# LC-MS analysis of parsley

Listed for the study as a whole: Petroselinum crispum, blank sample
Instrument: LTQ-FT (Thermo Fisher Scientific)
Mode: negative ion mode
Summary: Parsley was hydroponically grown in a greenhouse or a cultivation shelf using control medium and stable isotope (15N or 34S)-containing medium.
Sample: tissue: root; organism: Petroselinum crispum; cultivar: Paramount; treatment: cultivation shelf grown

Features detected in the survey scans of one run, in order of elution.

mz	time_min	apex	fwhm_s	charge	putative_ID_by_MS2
516.9772	75.83	8.4e3	127	-
479.1921	76.13	1.1e6	74	-
496.1821	76.13	6.0e5	74	1
433.1864	76.13	4.0e5	74	-
175.0247	76.13	2.3e5	74	-
469.1631	76.13	2.2e5	74	-
562.2289	76.13	2.0e5	74	-
937.3067	76.13	1.2e5	91	1
471.1607	76.13	6.8e4	74	-
373.1661	76.13	2.5e4	91	-
750.2110	76.13	1.2e4	182	-
847.0773	76.13	6.4e3	146	-
955.3180	76.46	3.8e4	127	1
548.2428	76.46	2.0e4	75	-
451.2448	76.77	7.1e3	92	-
728.3564	77.07	1.1e4	200	-
723.3789	77.38	3.0e5	73	-
625.2069	77.99	5.6e5	90	-
433.2343	77.99	1.5e4	199	-
405.2675	77.99	1.0e4	235	1
1120.6079	77.99	4.7e3	107	-
496.1816	78.29	8.2e4	70	1
469.1628	78.29	5.7e4	89	-
357.2175	78.29	3.3e4	70	-
479.1918	78.29	2.9e4	89	-
562.2279	78.29	2.3e4	125	-
478.2843	78.57	6.6e4	89	-
935.2913	78.57	5.0e4	89	1
953.2999	78.57	2.3e4	125	1
843.1072	78.57	1.0e4	107	-
401.2078	78.86	5.4e5	70	-	C22H29N2O5-
339.1294	78.86	4.9e3	455	-
1124.1338	78.86	4.5e3	290	-
317.2149	79.16	9.2e3	144	-
1249.4003	79.47	2.8e4	198	1
476.2776	79.77	5.3e5	55	-	C23H44NO7P [M-H]-
727.2331	79.77	1.3e4	73	-
822.3994	80.08	2.1e4	110	1
560.3140	80.38	2.9e4	55	-
725.3866	80.99	1.3e4	165	-
725.3944	81.30	1.1e5	92	-
373.2135	81.60	1.7e4	128	-
709.2279	81.91	8.6e4	74	-
1265.4007	81.91	7.4e3	92	1
937.3056	82.22	3.0e5	55	1
375.2567	82.22	5.0e3	128	-
453.2718	82.52	1.4e4	128	-
229.1808	82.52	1.2e4	91	-
310.1141	82.52	9.9e3	73	-
243.1967	82.52	7.4e3	73	-
359.2611	82.52	7.4e3	73	-
387.1147	82.52	6.6e3	238	-
1120.6243	82.52	6.1e3	293	-
561.2007	82.52	5.9e3	531	-
389.2353	82.52	5.4e3	91	-
564.3296	82.83	2.2e6	55	1
647.3665	82.83	8.5e4	55	-
181.0716	82.83	4.5e4	3595	-
554.3000	82.83	1.9e4	73	-
614.7407	82.83	7.7e3	275	-
610.5732	82.83	5.3e3	256	-
690.9271	82.83	5.3e3	128	-
959.6895	82.83	5.2e3	146	-
380.9761	83.13	1.1e5	73	-
444.9721	83.13	7.5e4	73	-
535.3174	83.13	1.5e4	293	-
520.2676	84.05	4.2e5	55	1
433.2353	84.05	1.9e4	55	-
564.3297	84.66	1.2e6	55	1
647.3673	84.66	4.1e4	55	-
1249.4047	84.96	2.0e4	92	-
562.3312	85.57	1.3e5	92	-
411.2345	86.49	7.9e3	147	-
478.2931	86.80	1.3e5	55	-
1038.4560	86.80	1.1e5	55	-
453.2715	86.80	3.9e4	73	-
421.2622	86.80	3.1e4	256	1
391.2888	86.80	2.3e4	73	1
389.2725	86.80	2.1e4	73	-
403.2515	86.80	2.0e4	91	-
243.1964	86.80	1.8e4	73	-
738.5096	86.80	1.7e4	91	1
299.2586	86.80	1.6e4	73	-
357.2462	86.80	1.6e4	220	-
649.1396	86.80	1.6e4	110	-
331.2483	86.80	1.6e4	73	-
843.1021	86.80	1.5e4	292	-
271.2275	86.80	1.4e4	110	-
504.2980	86.80	1.4e4	73	-
313.2378	86.80	1.3e4	73	-
359.2614	86.80	1.2e4	73	-
964.8350	86.80	1.2e4	256	-
612.6504	86.80	1.1e4	256	-
605.1506	86.80	1.1e4	110	-
517.7213	86.80	1.1e4	164	-
1120.6368	86.80	9.9e3	110	-
1127.6421	86.80	9.7e3	164	-
257.2124	86.80	9.3e3	109	-
750.2128	86.80	9.1e3	127	-
1124.1253	86.80	9.0e3	201	-
341.1087	86.80	8.4e3	201	-
315.2534	86.80	7.4e3	110	-
516.9769	86.80	7.0e3	641	-
560.3258	86.80	6.8e3	293	-
329.2334	86.80	6.4e3	73	-
311.2230	86.80	6.2e3	146	-
435.2415	86.80	6.0e3	476	-
443.2447	86.80	5.7e3	73	-
375.2927	86.80	5.4e3	146	-
375.2563	86.80	4.9e3	201	-
518.8393	86.80	4.6e3	347	-
836.3932	87.71	6.8e5	54	-
480.1871	87.71	2.4e5	72	-
417.1916	87.71	2.4e5	72	-	C23H29O7-
453.1681	87.71	2.4e5	72	-
175.0247	87.71	1.4e5	72	-	C6H7O6-
546.2341	87.71	1.1e5	54	-
455.1651	87.71	7.7e4	72	-
464.2004	87.71	7.1e4	72	-
339.1598	87.71	4.3e4	54	-
357.1707	87.71	1.7e4	91	-
548.2450	87.71	7.6e3	109	-
433.2351	88.31	4.8e3	91	-
453.1682	89.53	4.8e4	55	-
517.2436	91.38	4.9e4	129	-
471.2381	91.38	3.4e4	166	-
430.9731	91.68	1.1e5	74	1
494.9689	91.68	1.1e5	74	1
806.4045	91.68	5.1e4	74	1
614.7436	91.68	5.0e3	405	-
964.8393	92.29	5.6e3	387	-
257.2120	92.91	8.8e3	92	-
540.3299	93.52	4.2e5	92	1	C25H51NO9P-
623.3665	93.52	1.7e4	92	1
480.3091	93.52	1.6e4	92	-
557.3201	93.52	1.0e4	92	-
530.3022	93.52	9.6e3	92	-
624.2922	93.52	5.2e3	92	-
532.3002	93.52	4.5e3	74	-
566.3459	94.14	8.5e4	92	1
784.4505	95.37	5.5e3	350	-
854.4850	95.67	6.6e3	111	-
407.2831	96.29	1.7e4	313	1
688.9495	96.29	5.1e3	258	-
326.2250	96.60	5.3e4	55	-
411.2337	96.60	1.0e4	166	1
504.2982	96.60	6.7e3	92	-
633.5101	96.60	5.5e3	92	-
855.4971	96.60	4.5e3	258	-
561.1955	96.60	4.5e3	276	-
806.4034	96.90	3.4e4	92	1
339.2355	96.90	5.7e3	184	-
271.2278	97.21	3.2e4	110	1
371.0991	97.51	3.3e4	74	-
1080.7611	97.82	7.6e3	110	-
785.4547	97.82	6.8e3	276	-
297.2433	99.05	2.2e4	130	-	C18H33O3-
449.3123	99.05	1.4e4	110	-
285.2433	99.05	1.1e4	149	-
225.0619	99.05	7.4e3	222	-
285.0282	99.05	6.2e3	130	-
602.1716	99.05	5.3e3	92	-
339.2368	99.05	5.3e3	130	-
836.4765	99.36	1.1e4	129	-
1088.7960	99.66	6.6e4	92	1
804.5059	99.66	5.4e4	386	1
854.4877	99.66	3.2e4	130	1
570.1986	99.66	1.4e4	258	1
837.4769	99.66	9.6e3	112	-
843.1043	99.66	6.7e3	405	-
595.2878	100.28	9.1e3	149	-
796.4755	100.28	7.9e3	331	-
581.3509	100.28	5.8e3	130	-
994.9252	100.28	4.7e3	148	-
271.2278	100.61	1.0e5	75	-	C16H31O3-
397.2548	100.61	3.1e4	240	-
411.2342	100.61	1.7e4	203	-
784.4485	100.61	1.5e4	166	1
429.2442	100.61	1.4e4	166	-
399.2514	100.61	1.1e4	240	-
425.2368	100.61	8.6e3	387	-
612.6487	100.61	7.5e3	130	-
894.9446	100.61	7.3e3	203	-
379.2437	100.61	6.8e3	185	-
435.2414	100.61	5.9e3	185	-
467.2298	100.61	5.9e3	368	-
217.0484	100.61	4.8e3	276	-
544.9661	100.91	3.6e5	75	-
480.9700	100.91	1.1e5	75	-
565.3520	100.91	5.1e4	75	-
555.3243	100.91	2.1e4	73	-
387.1131	100.91	1.3e4	166	-
531.2485	100.91	1.2e4	221	-
421.2625	100.91	1.1e4	184	-
649.1416	100.91	1.1e4	185	-
519.2143	100.91	7.7e3	516	-
552.1876	101.22	4.8e3	258	-
325.1845	101.22	4.7e3	184	-
405.0862	101.52	3.4e4	55	-
794.4787	101.52	1.8e4	276	-
